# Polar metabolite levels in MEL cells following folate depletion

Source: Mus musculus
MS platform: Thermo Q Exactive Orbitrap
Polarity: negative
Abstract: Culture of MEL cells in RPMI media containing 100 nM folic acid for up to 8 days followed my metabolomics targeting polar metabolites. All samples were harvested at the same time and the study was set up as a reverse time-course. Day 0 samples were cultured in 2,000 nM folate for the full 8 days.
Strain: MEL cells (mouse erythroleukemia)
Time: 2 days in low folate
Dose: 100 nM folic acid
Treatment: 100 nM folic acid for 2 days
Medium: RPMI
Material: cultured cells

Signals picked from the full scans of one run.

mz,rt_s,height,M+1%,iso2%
99.009,770,3.1e5,-,-
229.013,770,1.8e5,-,-
177.029,770,7.9e4,-,-
174.948,770,6.3e4,-,-
73.030,770,6.2e4,-,-
354.962,770,5.4e4,-,-
131.072,770,3.7e4,-,-
349.043,772,4.3e5,12,-
123.902,772,3.4e5,-,-
191.030,772,2.1e5,-,-
191.013,772,1.8e5,-,-
154.966,772,1.5e5,-,-
105.936,772,1.4e5,-,-
276.984,772,1.3e5,-,-
125.900,772,1.3e5,-,-
191.092,772,5.6e4,-,-
166.958,772,3.4e4,-,-
242.962,772,3.3e4,-,-
157.051,772,3.2e4,-,-
252.054,772,2.9e4,-,-
197.987,775,2.5e5,9,-
338.050,775,2.2e5,-,-
367.053,775,1.8e5,14,-
278.999,775,7.9e4,-,-
297.154,775,5.5e4,-,-
404.133,775,3.7e4,-,-
137.941,775,3.3e4,-,-
467.084,775,3.0e4,-,-
524.984,777,3.4e5,11,-
219.052,777,4.4e4,-,-
326.044,777,4.1e4,-,-
168.031,777,3.3e4,-,-
337.043,777,3.0e4,-,-
87.009,779,2.4e5,-,-
94.993,779,2.3e5,-,-
313.005,779,2.3e5,-,-
312.009,779,5.9e4,-,-
261.989,779,4.5e4,-,-
390.117,779,4.1e4,-,-
562.934,779,3.8e4,-,-
